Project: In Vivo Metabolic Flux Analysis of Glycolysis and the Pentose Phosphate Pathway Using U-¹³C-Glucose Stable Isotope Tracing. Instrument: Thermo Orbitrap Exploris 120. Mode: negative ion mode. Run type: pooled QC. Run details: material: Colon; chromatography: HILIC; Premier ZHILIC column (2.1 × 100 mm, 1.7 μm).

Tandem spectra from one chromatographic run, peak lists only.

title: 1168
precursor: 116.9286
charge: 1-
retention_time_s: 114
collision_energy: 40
peaks:
  - {mz: 66.010, intensity: 18}
  - {mz: 74.025, intensity: 22}
  - {mz: 90.010, intensity: 100}
  - {mz: 100.926, intensity: 56}

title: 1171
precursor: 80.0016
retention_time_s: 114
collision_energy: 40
peaks:
  - {mz: 54.162, intensity: 14}
  - {mz: 55.955, intensity: 15}
  - {mz: 69.207, intensity: 14}
  - {mz: 73.776, intensity: 16}
  - {mz: 80.002, intensity: 100}

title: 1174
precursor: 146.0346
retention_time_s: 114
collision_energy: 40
peaks:
  - {mz: 61.988, intensity: 91}
  - {mz: 66.010, intensity: 100}
  - {mz: 92.013, intensity: 14}
  - {mz: 118.016, intensity: 24}
  - {mz: 119.024, intensity: 28}
  - {mz: 146.036, intensity: 77}

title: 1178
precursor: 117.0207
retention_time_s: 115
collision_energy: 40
peaks:
  - {mz: 59.014, intensity: 5}
  - {mz: 90.010, intensity: 5}
  - {mz: 99.926, intensity: 100}
  - {mz: 117.021, intensity: 65}

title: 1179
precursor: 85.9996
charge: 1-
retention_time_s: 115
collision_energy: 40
peaks:
  - {mz: 59.873, intensity: 11}
  - {mz: 61.322, intensity: 10}
  - {mz: 86.000, intensity: 100}

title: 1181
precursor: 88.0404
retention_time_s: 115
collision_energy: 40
peaks:
  - {mz: 88.040, intensity: 100}

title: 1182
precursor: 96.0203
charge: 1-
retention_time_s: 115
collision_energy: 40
peaks:
  - {mz: 55.337, intensity: 3}
  - {mz: 57.656, intensity: 3}
  - {mz: 67.585, intensity: 3}
  - {mz: 89.217, intensity: 3}
  - {mz: 96.020, intensity: 100}

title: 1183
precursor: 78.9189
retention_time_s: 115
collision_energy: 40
peaks:
  - {mz: 60.123, intensity: 5}
  - {mz: 67.412, intensity: 6}
  - {mz: 74.061, intensity: 5}
  - {mz: 78.919, intensity: 100}

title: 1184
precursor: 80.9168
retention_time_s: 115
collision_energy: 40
peaks:
  - {mz: 52.984, intensity: 5}
  - {mz: 56.965, intensity: 6}
  - {mz: 80.917, intensity: 100}

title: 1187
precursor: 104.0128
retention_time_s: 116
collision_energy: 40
peaks:
  - {mz: 54.452, intensity: 5}
  - {mz: 65.722, intensity: 5}
  - {mz: 67.748, intensity: 5}
  - {mz: 104.013, intensity: 100}

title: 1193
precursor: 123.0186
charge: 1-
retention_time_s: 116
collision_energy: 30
peaks:
  - {mz: 51.693, intensity: 37}
  - {mz: 55.291, intensity: 36}
  - {mz: 56.786, intensity: 36}
  - {mz: 67.870, intensity: 33}
  - {mz: 79.957, intensity: 100}
  - {mz: 100.774, intensity: 38}
  - {mz: 108.077, intensity: 34}

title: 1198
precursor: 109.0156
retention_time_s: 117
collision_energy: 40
peaks:
  - {mz: 66.010, intensity: 15}
  - {mz: 75.798, intensity: 5}
  - {mz: 109.016, intensity: 100}
